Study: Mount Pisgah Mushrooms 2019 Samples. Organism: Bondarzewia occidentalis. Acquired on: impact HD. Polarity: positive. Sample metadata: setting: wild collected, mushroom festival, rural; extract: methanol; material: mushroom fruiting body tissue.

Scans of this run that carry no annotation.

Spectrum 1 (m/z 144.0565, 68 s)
> 144.0563	9999
> 142.0403	1165
> 129.0296	530
> 128.0238	2606
> 127.0285	1543
> 126.0215	281
> 118.0370	794
> 117.0370	2836
> 116.0322	1251
> 115.0273	6537
> 105.0181	304
> 95.0196	280
> 91.0248	2595
> 89.0080	405
> 77.0073	337

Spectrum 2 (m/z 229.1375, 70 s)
> 117.0469	404
> 116.0435	9999
> 86.0661	4672
> 72.0485	2656
> 70.0327	2890

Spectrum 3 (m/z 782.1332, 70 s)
> 622.0288	1737
> 161.0848	1631
> 145.0597	1323
> 144.0564	9999

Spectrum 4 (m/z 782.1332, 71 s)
> 622.0292	1650
> 161.0848	1781
> 145.0598	1156
> 144.0565	9999

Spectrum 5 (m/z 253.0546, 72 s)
> 217.0309	2632
> 205.0305	2136
> 199.0188	2123
> 191.0121	1935
> 189.0353	3513
> 187.0176	1280
> 175.0177	2531
> 171.0231	2834
> 164.9960	9999
> 161.0373	1146
> 159.0204	1424
> 155.0360	1540
> 145.0408	3305
> 143.0266	2463
> 133.0397	3393
> 131.0223	1088
> 129.0445	1184
> 127.0309	1039
> 117.0432	5766
> 115.0271	5761
> 105.0420	3969
> 91.0242	1487

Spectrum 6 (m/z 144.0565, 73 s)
> 144.0559	9999
> 142.0406	1803
> 129.0298	520
> 128.0248	1277
> 127.0284	1548
> 118.0366	633
> 117.0320	5592
> 116.0324	1711
> 115.0271	8099
> 105.0170	344
> 103.0256	468
> 91.0243	3309
> 90.0160	639
> 89.0086	664
> 77.0073	449

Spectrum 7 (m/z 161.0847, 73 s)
> 155.0371	1343
> 145.0596	909
> 144.0563	9999
> 143.0487	4265
> 127.0283	553
> 117.0416	2196
> 115.0271	1789
> 91.0244	498

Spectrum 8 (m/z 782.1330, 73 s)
> 622.0284	1832
> 161.0845	1809
> 145.0602	1046
> 144.0565	9999

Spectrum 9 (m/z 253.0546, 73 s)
> 217.0318	3735
> 205.0310	3093
> 199.0210	2549
> 191.0128	2895
> 189.0329	5961
> 187.0165	2265
> 175.0169	2470
> 171.0229	2939
> 164.9957	9999
> 159.0227	1765
> 155.0360	2452
> 145.0396	5429
> 143.0215	1509
> 136.9995	1399
> 133.0390	3625
> 128.0357	1656
> 117.0433	8769
> 115.0275	8119
> 110.0439	1097
> 105.0412	2676
> 103.0246	1316
> 91.0247	3183

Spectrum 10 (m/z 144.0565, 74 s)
> 144.0561	9999
> 142.0409	1988
> 129.0303	672
> 128.0247	1393
> 127.0282	1416
> 118.0377	705
> 117.0319	6049
> 116.0328	1972
> 115.0272	9093
> 103.0260	503
> 91.0246	3297
> 90.0160	642
> 89.0083	763
> 77.0068	479

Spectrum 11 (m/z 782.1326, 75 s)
> 622.0286	1820
> 161.0843	2008
> 145.0598	1428
> 144.0564	9999

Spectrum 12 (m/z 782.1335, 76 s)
> 622.0290	1572
> 161.0850	1813
> 145.0600	1188
> 144.0565	9999

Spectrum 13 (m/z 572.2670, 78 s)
> 443.1592	499
> 403.1606	2280
> 402.1520	9999
> 393.1631	1610
> 386.1318	1301
> 385.1290	2654
> 356.1479	539
> 305.1005	821
> 288.1033	663
> 281.1016	1997
> 271.1010	874
> 270.0922	2148
> 248.0713	696
> 245.0791	1340
> 199.0020	486
> 198.1080	684
> 155.0605	2175
> 149.0499	1754
> 143.0888	552
> 133.0346	893
> 131.0402	525
> 70.0323	716

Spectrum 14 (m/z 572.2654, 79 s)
> 423.1847	523
> 403.1597	2895
> 402.1544	9999
> 393.1639	1144
> 385.1312	2510
> 339.1208	666
> 310.1237	510
> 305.0980	1052
> 288.0855	543
> 287.0834	915
> 281.1023	3149
> 271.0919	568
> 270.0925	3293
> 248.0693	922
> 245.0758	1229
> 231.0444	555
> 227.0828	738
> 155.0589	2065
> 149.0497	2392
> 133.0343	922
> 132.0254	608
> 102.0087	477

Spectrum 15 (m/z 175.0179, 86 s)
> 175.0169	9999
> 158.0142	1919
> 147.0204	1172
> 131.9783	498
> 131.0589	798
> 131.0222	3069
> 130.0394	557
> 130.0158	2622
> 129.0091	3581
> 119.0247	1099
> 117.0424	1099
> 115.0265	952
> 105.0432	571
> 105.0151	579
> 103.0263	974
> 102.0155	813
> 91.0241	1560
> 77.0065	1201
> 74.9906	637
> 65.0054	725

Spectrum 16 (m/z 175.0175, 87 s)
> 175.0184	9999
> 158.0142	967
> 147.0201	1148
> 131.0564	543
> 131.0231	2435
> 130.0167	2429
> 129.0073	5829
> 121.0016	647
> 117.0456	536
> 115.0246	612
> 105.0168	591
> 103.0265	1197
> 102.0126	640
> 91.0239	2429
> 82.9505	501
> 77.0074	974

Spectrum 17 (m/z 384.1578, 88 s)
> 253.1082	1487
> 252.1066	9999
> 236.0507	557
> 235.0996	792
> 234.0948	5717
> 226.0650	2178
> 217.0883	570
> 216.0852	1166
> 208.0525	619
> 190.1030	716
> 188.0858	886
> 186.0821	418
> 184.0697	441
> 146.0738	525
> 146.0359	454
> 126.0312	428
> 111.0277	628
> 110.0436	1621

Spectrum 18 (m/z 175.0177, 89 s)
> 175.0180	9999
> 158.0113	510
> 147.0191	942
> 132.0626	672
> 132.0257	525
> 131.0217	1822
> 130.0164	4480
> 129.0081	2827
> 121.9913	656
> 121.0038	926
> 119.0223	926
> 117.0438	749
> 115.0280	533
> 105.0050	772
> 103.0235	1567
> 102.0183	1058
> 101.0103	602
> 91.0237	2394
> 89.0082	702
> 84.9285	695
> 80.9639	571

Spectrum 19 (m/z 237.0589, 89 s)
> 189.0345	706
> 176.0205	1634
> 175.0170	9999
> 172.0942	487
> 131.0242	2783
> 120.0528	595
> 117.0436	837
> 115.0287	425
> 107.0220	582
> 91.0252	807

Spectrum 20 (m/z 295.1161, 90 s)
> 248.1116	565
> 232.0774	791
> 231.0282	478
> 230.1017	1123
> 221.1465	929
> 202.1033	438
> 186.0702	722
> 185.0839	627
> 184.0879	737
> 177.0092	737
> 166.0632	962
> 144.0565	3298
> 137.0546	503
> 136.0513	8437
> 132.0756	470
> 130.0242	627
> 120.0544	9999
> 119.0218	1786
> 105.0426	478
> 103.0270	918
> 91.0233	1236
> 84.0135	1490

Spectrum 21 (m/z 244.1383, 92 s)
> 229.0781	438
> 216.0813	410
> 199.0659	520
> 191.9893	482
> 185.0606	1998
> 157.0450	432
> 144.0780	1040
> 105.0448	514
> 101.0295	980
> 86.0071	493
> 84.9981	9999
> 84.0507	597
> 83.0185	2370

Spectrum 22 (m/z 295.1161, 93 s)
> 231.0258	822
> 221.1458	1258
> 186.0723	1278
> 179.0089	744
> 177.0153	1194
> 166.0650	998
> 149.0451	1057
> 147.0363	1028
> 145.0615	1209
> 144.0565	9999
> 137.0540	1091
> 136.0509	9569
> 131.0220	1753
> 130.0244	1816
> 120.0540	7040
> 119.0229	1605
> 118.0070	1610
> 110.0442	856
> 91.0240	2595
> 86.0650	827
> 85.0088	832
> 84.0140	2922

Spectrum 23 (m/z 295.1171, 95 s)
> 246.0939	466
> 231.0226	487
> 211.0524	419
> 185.0857	515
> 177.0106	851
> 170.0747	590
> 149.0506	1086
> 147.0345	711
> 145.0617	686
> 144.0565	9999
> 136.0500	3542
> 131.0248	525
> 130.0233	661
> 120.0548	2418
> 119.0231	1000
> 117.0422	537
> 103.0254	553
> 91.0228	618
> 84.0131	965

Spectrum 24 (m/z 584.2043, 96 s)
> 584.2060	452
> 566.1946	1629
> 509.1681	521
> 455.1421	430
> 454.1356	1842
> 437.1442	1367
> 436.1270	1084
> 379.1008	1235
> 327.0854	541
> 326.0910	1803
> 325.0881	9999
> 296.0585	470
> 293.0831	415
> 288.0500	430
> 254.0470	970
> 232.0290	461
> 231.0268	2702
> 181.0279	632
> 177.0118	1227
> 149.0507	1301
> 147.0347	3259
> 118.0057	417

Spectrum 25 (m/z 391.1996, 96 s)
> 373.1844	426
> 356.1801	554
> 355.1764	3095
> 308.1553	439
> 307.1521	3337
> 248.1339	564
> 242.0846	485
> 231.1242	1192
> 230.1212	9999
> 229.1394	741
> 212.1083	1531
> 194.0980	621
> 184.0749	429
> 164.0835	1076
> 128.0818	449
> 116.0434	840

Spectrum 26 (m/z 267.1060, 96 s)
> 267.1025	660
> 265.1318	444
> 174.0390	451
> 162.0291	490
> 159.0637	634
> 156.0787	673
> 147.0574	588
> 145.0796	444
> 142.0571	431
> 136.0834	510
> 136.0365	4065
> 130.9781	477
> 123.0560	562
> 122.0605	529
> 121.0562	464
> 120.0543	9999
> 105.0408	699
> 103.0253	1033
> 95.0334	484
> 93.0393	640
> 84.0517	922

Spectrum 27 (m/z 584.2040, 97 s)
> 566.1938	1249
> 456.1330	482
> 455.1420	572
> 454.1365	2590
> 437.1432	1389
> 436.1311	917
> 379.1025	897
> 327.0865	886
> 326.0894	1783
> 325.0880	9999
> 308.0602	587
> 293.0885	507
> 256.0782	464
> 254.0485	814
> 231.0272	2995
> 208.9878	626
> 199.0520	535
> 181.0254	791
> 177.0116	1278
> 149.0505	1290
> 147.0350	3369
> 118.0041	515

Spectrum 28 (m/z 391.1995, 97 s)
> 373.1841	753
> 356.1787	453
> 355.1773	3520
> 337.1673	703
> 308.1542	719
> 307.1518	3657
> 248.1343	586
> 242.0899	474
> 231.1230	1127
> 230.1211	9999
> 229.1372	696
> 212.1074	1722
> 184.0767	602
> 164.0841	1694
> 116.0431	1250
> 86.0669	561

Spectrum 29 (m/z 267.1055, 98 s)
> 249.0936	428
> 136.0363	1273
> 121.0573	849
> 120.0538	9999
> 110.0440	871
> 103.0249	1322
> 91.0232	470

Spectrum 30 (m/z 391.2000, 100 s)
> 373.1898	773
> 356.1758	402
> 355.1748	2531
> 307.1517	3452
> 248.1329	690
> 231.1239	1019
> 230.1217	9999
> 229.1360	477
> 212.1090	1954
> 194.0999	495
> 166.0979	471
> 164.0854	1092
> 128.0802	550
> 116.0442	908
> 86.0660	666
